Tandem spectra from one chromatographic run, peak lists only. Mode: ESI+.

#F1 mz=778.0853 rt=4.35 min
693.9900 100
694.9957 20
591.5985 14
261.9589 14
500.7708 12
378.1135 11
723.9624 11
203.0641 11
438.8490 11
600.8625 10
686.0952 10
415.1620 10
492.8947 10
535.0117 10

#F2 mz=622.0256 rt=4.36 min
622.0314 100
540.0123 21
276.9826 16
558.0103 16
415.9770 12
331.9508 11
541.0078 10
396.9997 9
337.0141 9
371.1442 9
440.8321 9
484.8920 9
352.9447 8
525.9268 7

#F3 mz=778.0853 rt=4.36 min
693.9882 100
694.9901 29
372.9887 14
266.0519 13
555.9151 13
678.8087 12
529.9869 12
369.9629 11
259.1509 11
654.4725 11
687.0489 10
561.9783 10
566.1963 10
528.7050 9

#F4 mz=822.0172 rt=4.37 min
822.0159 100
508.0259 10
694.9432 10
598.0629 10
250.9062 9
775.3744 9
565.1125 8
421.0756 8
578.9882 7
589.1549 7
475.7851 7
614.8661 7
801.2477 7
581.9252 7

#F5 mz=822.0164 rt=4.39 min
822.0207 100
567.2093 8
720.9603 7
647.1475 7
290.9792 7
657.9572 7
437.8615 6
811.7759 6
541.2250 6
412.8610 6
662.1806 6
564.7057 5
539.1096 5
626.5999 5

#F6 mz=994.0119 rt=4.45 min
922.0074 100
923.0092 27
234.1359 20
514.8370 15
401.9944 13
789.4613 13
387.9074 13
529.9808 12
460.9578 12
569.5114 12
582.7841 12
759.3212 11
770.5013 11
975.0693 11

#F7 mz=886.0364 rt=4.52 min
843.9819 100
309.9530 16
554.1250 16
845.0010 15
501.6652 15
325.1483 14
673.1987 13
551.0892 13
565.8510 12
754.1331 11
598.0340 11
817.4094 11
653.7640 11
587.0500 10

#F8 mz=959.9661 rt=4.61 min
957.9957 100
725.9430 16
479.1562 14
828.2998 14
678.0418 13
733.7485 13
667.9498 13
717.0240 12
940.9172 11
489.4872 11
424.4782 11
730.5590 11
424.9748 10
841.8726 10

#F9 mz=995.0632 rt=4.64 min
922.0107 100
533.5137 26
217.0918 15
395.3650 15
367.8982 14
847.1908 14
424.7664 13
767.1108 11
600.5939 11
804.9957 11
380.9761 11
336.9149 10
362.8137 10
863.5602 10

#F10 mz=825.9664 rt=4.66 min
825.9685 100
823.0164 8
822.0137 6
371.1303 5
695.9344 5
546.7100 4
478.8495 4
551.2661 4
788.9108 3
574.9986 3
456.0483 3
653.3184 3
358.9045 2
712.6268 2

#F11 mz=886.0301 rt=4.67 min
843.9718 100
769.0814 21
277.2065 21
227.0202 20
644.8731 20
521.4646 20
329.0739 19
622.4320 18
193.0992 16
834.9924 16
528.5286 14
558.4213 14
716.0125 14
738.9266 14

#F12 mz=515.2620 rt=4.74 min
515.2585 100
426.2509 23
442.1613 19
261.1096 17
365.0661 15
275.1175 15
373.0360 12
386.9507 12
291.9273 11
330.9569 11
398.8370 10
259.0762 10
459.0207 8
307.3552 8

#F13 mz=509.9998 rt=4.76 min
451.4970 100
424.4802 76
453.9470 71
395.4825 66
480.4814 57
342.9232 49
386.9661 45
442.4909 42
351.0234 36
444.4855 31
312.9556 30
392.9478 29
315.1901 29
469.1449 29

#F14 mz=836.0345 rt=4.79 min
808.0065 100
836.0266 56
809.0101 27
640.7650 10
516.6887 10
492.8132 9
280.8732 9
427.0737 8
559.9695 8
715.9555 8
734.9330 8
327.0345 8
320.9822 8
539.2616 8

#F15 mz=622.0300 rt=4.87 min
622.0264 100
437.1316 31
540.0286 24
477.9896 19
433.9718 15
602.4230 15
344.0518 14
209.1181 13
473.1063 13
446.8745 12
428.0706 12
440.9699 12
375.9524 12
173.0952 11

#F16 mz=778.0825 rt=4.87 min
693.9930 100
642.5948 13
694.9874 11
486.3065 10
511.9113 10
220.9017 9
456.9714 9
703.1605 9
427.7677 9
426.9368 9
384.9305 9
620.0011 9
255.9473 8
194.8871 8

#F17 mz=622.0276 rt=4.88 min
622.0296 100
540.0013 15
305.0075 13
289.9469 11
507.6127 10
245.9450 10
326.9854 8
169.0459 8
274.9449 8
558.0228 8
381.0069 8
427.4023 7
310.7575 7
427.1050 7

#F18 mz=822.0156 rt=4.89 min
822.0162 100
679.7007 18
555.0879 14
277.0739 12
534.9835 11
552.9958 11
350.9177 10
758.9653 10
405.9339 9
636.4546 9
530.0500 9
784.0178 9
553.2799 8
622.0032 8

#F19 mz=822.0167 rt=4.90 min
822.0235 100
673.9254 21
562.8813 18
205.0059 16
578.1398 16
465.9690 16
652.2897 16
455.0175 16
552.3813 16
632.8557 15
509.0300 15
224.9682 15
640.0280 15
770.8203 14

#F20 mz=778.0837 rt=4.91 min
693.9907 100
694.9963 19
449.9606 16
518.7545 12
489.1498 12
601.9346 11
299.1093 10
627.1675 10
467.0125 9
401.4319 9
564.2032 9
296.0544 9
414.3835 9
585.1298 8

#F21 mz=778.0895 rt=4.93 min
693.9843 100
227.0418 19
548.0029 13
694.9819 13
435.1163 12
290.8897 12
481.5794 11
482.0746 11
521.4557 11
382.7342 10
428.0827 10
554.7337 10
500.0301 10
432.2002 9

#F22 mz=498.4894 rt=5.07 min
395.9852 100
395.4811 93
223.0757 90
424.4754 86
280.9055 84
262.8630 82
354.7875 81
442.4883 80
451.4979 77
426.9857 77
455.0327 75
404.9915 70
433.9824 70
370.8282 66

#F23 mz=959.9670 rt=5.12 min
957.9949 100
845.1056 10
419.1595 10
558.8563 9
822.9814 9
459.1335 8
728.8467 8
493.2762 8
688.9763 8
768.7202 8
398.0167 8
789.1088 8
305.9923 7
958.0831 7

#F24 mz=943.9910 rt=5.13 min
943.9977 100
424.4741 16
901.9944 10
185.0414 10
394.0399 8
659.9641 8
507.4916 8
191.1018 8
511.7478 7
469.9673 7
592.8398 7
567.0153 6
751.9725 6
307.0448 6

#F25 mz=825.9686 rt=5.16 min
825.9668 100
583.9427 8
823.0151 7
823.0466 7
822.0299 7
457.8122 6
311.0522 6
518.8195 6
624.3398 6
691.0013 5
587.4828 5
283.1019 5
276.7932 5
741.0445 5

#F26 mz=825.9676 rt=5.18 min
825.9684 100
823.0323 9
822.0215 6
504.9360 5
298.9755 4
335.0109 4
630.9208 3
532.9565 3
680.5056 3
333.0385 3
431.1987 3
364.1807 3
695.9405 3
693.9338 3

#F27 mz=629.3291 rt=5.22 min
629.3277 100
543.6638 23
331.2094 15
482.7666 15
520.8488 14
482.7221 12
463.0856 12
334.9347 11
500.8868 11
326.9897 10
263.0569 9
392.9370 9
486.3195 9
450.9945 9

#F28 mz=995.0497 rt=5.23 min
922.0168 100
531.5204 16
639.0553 15
620.8815 15
558.8828 14
220.9472 14
960.1055 14
359.0652 14
272.9371 13
528.9684 13
435.0853 12
498.4859 12
397.0990 12
756.9282 12

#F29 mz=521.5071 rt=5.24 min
451.4875 100
424.4725 91
395.4858 74
433.4910 49
498.4888 47
441.4931 46
261.0167 45
404.4832 45
432.4910 42
395.9753 40
312.9575 36
421.0284 35
464.9174 35
445.2426 32

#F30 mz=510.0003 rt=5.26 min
424.4977 100
386.4771 82
451.4866 79
424.4689 77
480.5050 74
231.1647 73
377.9737 64
348.0276 62
404.4909 56
381.1018 55
313.2021 55
404.1083 55
426.2044 54
390.2971 51

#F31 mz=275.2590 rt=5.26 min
256.2649 100
257.2674 27
214.2566 16
230.2435 13
255.1732 8
273.7204 8
258.0994 8
212.2402 7
228.2341 7
258.2700 7
263.0281 4

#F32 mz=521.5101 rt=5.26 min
249.9316 100
441.1212 95
395.4860 87
433.4872 79
296.0242 75
301.9141 75
424.4853 74
442.9211 73
424.4649 71
331.1935 69
383.1410 63
332.9952 57
345.9545 57
453.9435 57

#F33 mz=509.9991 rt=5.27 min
404.4960 100
451.4918 75
424.4841 66
330.9893 65
259.0022 50
421.7662 50
387.0467 47
376.3536 44
453.4636 44
355.9736 37
357.0785 37
386.9725 36
401.0472 35
442.4842 35

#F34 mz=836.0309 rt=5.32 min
808.0044 100
836.0233 45
589.0845 12
451.9516 11
808.0748 10
238.9863 10
466.9123 10
621.1636 9
809.0366 9
444.1527 8
420.9808 8
730.0957 8
541.7792 7
730.7781 7

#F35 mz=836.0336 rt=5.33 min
836.0300 100
807.9971 98
637.0378 17
521.1105 16
809.0088 15
665.0043 13
650.9909 13
385.3611 13
694.8174 13
425.0325 12
764.9182 12
833.1061 12
633.1610 12
572.2894 12

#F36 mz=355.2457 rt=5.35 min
355.2456 100
331.2161 36
272.9734 13
349.2314 13
258.9120 12
335.0031 11
257.1400 11
339.2122 11
255.1460 9
315.1683 8
321.2220 7
332.2174 7
225.1644 5

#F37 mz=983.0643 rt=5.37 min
921.9963 100
923.0374 21
924.0128 13
639.1611 12
687.4209 10
943.9877 8
590.2731 8
410.0697 8
756.0795 8
727.0086 7
291.1197 7
393.3663 7
621.1686 6
594.9844 6

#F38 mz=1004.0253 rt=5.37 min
943.9869 100
708.5739 30
852.8510 30
769.9795 29
437.8272 29
567.3024 28
526.9771 28
945.0046 27
344.9426 25
545.8550 25
866.1228 23
785.2842 23
995.9816 23
507.4966 22

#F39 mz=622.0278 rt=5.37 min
622.0275 100
477.9809 16
493.0084 10
540.0004 10
216.9744 10
479.0012 9
263.8850 9
389.3745 9
345.9523 8
547.1580 8
287.0839 8
339.1473 8
556.9835 8
502.9813 8

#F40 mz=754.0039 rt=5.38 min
711.9584 100
713.9575 41
712.9611 10
475.0329 10
618.9271 8
357.4417 8
304.9578 7
511.2176 7
532.7952 6
516.0296 6
751.4425 6
716.9458 6
549.4787 6
247.0273 5

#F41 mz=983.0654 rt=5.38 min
922.0118 100
923.0149 27
944.0109 12
241.0208 9
871.0528 8
901.2736 8
507.9989 7
392.3745 7
897.4857 6
381.0346 6
497.5043 6
709.3143 5
731.1425 5
924.0170 5

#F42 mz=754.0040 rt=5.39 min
711.9589 100
713.9469 59
712.9583 13
712.0672 12
273.0150 12
206.9851 10
497.5045 10
579.9555 10
712.1526 9
355.2061 8
581.9641 7
583.0189 7
414.9956 7
557.0891 7

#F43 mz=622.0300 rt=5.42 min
622.0297 100
540.0188 16
501.5065 13
572.0122 12
326.9650 11
243.8610 11
329.9472 10
405.0442 10
468.2599 10
460.9814 9
416.0109 9
602.9977 9
477.9936 9
476.1631 8

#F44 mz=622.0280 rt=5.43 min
622.0311 100
249.0040 13
365.9405 12
364.1038 11
540.0201 11
395.9726 9
588.5173 9
341.2462 8
386.7234 8
365.1052 8
393.9626 8
261.9308 8
386.8951 7
481.1793 7

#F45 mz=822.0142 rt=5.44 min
822.0202 100
329.1924 10
276.0006 10
331.2159 9
664.8700 9
700.9999 9
486.7102 9
683.0397 7
471.1502 7
478.8600 7
556.7972 7
605.9682 7
420.9968 6
596.8294 6

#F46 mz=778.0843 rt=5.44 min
693.9934 100
594.7274 12
477.7410 11
695.0037 10
251.0916 10
233.9636 10
633.0403 10
564.9507 9
531.0199 9
582.5003 9
445.0031 8
436.7554 8
671.1113 8
291.0007 8

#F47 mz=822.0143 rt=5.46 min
822.0114 100
270.0337 20
649.4785 17
486.8849 15
693.9681 15
805.0836 13
588.8181 12
677.9162 12
323.0038 12
550.9208 11
524.8582 11
698.1708 11
539.2376 10
668.9645 10

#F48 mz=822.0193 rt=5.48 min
822.0190 100
606.9910 13
194.9991 12
167.0283 11
558.7261 11
587.3862 10
690.0755 9
607.8665 9
583.7629 9
341.0105 8
605.3270 8
253.1047 8
345.9974 8
401.8475 8

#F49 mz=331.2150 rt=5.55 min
331.2136 100
283.0099 18
291.1270 12
315.1454 11
202.1042 9
313.2005 9
273.1301 8
164.9876 8
313.2400 8
273.9358 8
295.1839 7
261.0979 4
314.9438 4

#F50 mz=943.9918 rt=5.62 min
943.9930 100
902.0042 14
480.4805 8
486.5373 6
639.0342 6
489.5192 6
479.7901 5
911.0868 5
301.9641 4
433.9798 4
729.8140 4
320.9543 4
404.4859 4
366.1155 4

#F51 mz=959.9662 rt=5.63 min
958.0052 100
489.4861 17
817.3511 16
851.0245 16
688.9607 15
455.0086 14
477.0133 13
679.9753 13
424.9832 13
443.8099 13
905.2938 12
387.2877 11
229.0555 11
596.6633 11

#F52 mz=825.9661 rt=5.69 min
825.9670 100
822.0113 12
693.9745 10
823.0098 9
618.6161 6
617.9346 5
744.9382 5
792.9660 5
273.0079 4
273.9634 4
621.7769 4
824.0197 4
697.4147 3
583.2408 3

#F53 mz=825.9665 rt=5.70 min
825.9722 100
822.0188 8
823.0536 6
747.7272 6
366.1775 6
222.1480 6
566.9972 4
441.0772 4
553.4399 4
233.0716 4
582.9490 4
334.9250 4
823.0128 4
694.9399 4

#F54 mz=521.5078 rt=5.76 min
424.4764 100
395.4837 43
498.4872 30
451.4845 26
339.9792 23
343.0007 20
433.4867 18
321.9557 18
404.4931 17
345.9176 16
442.4744 16
285.1364 15
460.4926 15
341.0276 15

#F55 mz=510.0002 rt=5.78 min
451.4842 100
395.4802 96
480.4743 67
345.9807 53
395.9741 50
442.4948 49
339.9616 47
442.9928 47
424.4740 45
275.1082 41
319.1225 39
329.8430 37
377.9745 36
490.8365 35

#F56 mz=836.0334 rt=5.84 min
836.0264 100
808.0024 70
808.9824 25
751.0092 19
398.2851 16
190.0239 14
404.7361 14
639.9745 14
337.0542 13
597.0170 13
263.9789 11
699.0322 11
604.9075 11
778.0122 10

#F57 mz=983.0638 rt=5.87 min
922.0124 100
923.0119 12
759.5544 10
924.0243 9
474.9980 9
370.2527 9
721.9553 8
608.0481 8
722.7403 8
330.9144 7
542.9909 7
560.9655 7
271.1462 7
715.9037 6

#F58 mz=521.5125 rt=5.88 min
395.4846 100
451.4877 94
442.4855 88
460.4933 68
433.4780 55
424.4695 43
385.9799 32
312.9636 30
386.4682 30
218.1160 30
369.3522 30
452.9848 29
480.4819 28
225.0416 27

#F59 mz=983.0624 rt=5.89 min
922.0071 100
923.0053 35
943.9799 17
221.0460 15
826.0000 15
526.5132 14
287.1065 12
623.3957 12
356.0604 12
811.0405 12
775.9944 11
271.9682 10
822.1000 10
879.0438 10

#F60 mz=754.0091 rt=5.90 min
711.9622 100
713.9561 48
712.9554 27
209.1112 14
565.8317 11
672.0421 11
289.9779 10
248.0580 9
523.9560 9
448.0875 9
709.2661 9
430.8016 9
564.0800 9
407.0118 9

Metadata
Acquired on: maXis
Sample: method: C18 reversed phase, ESI, maXis Q-TOF; run type: standard
Study: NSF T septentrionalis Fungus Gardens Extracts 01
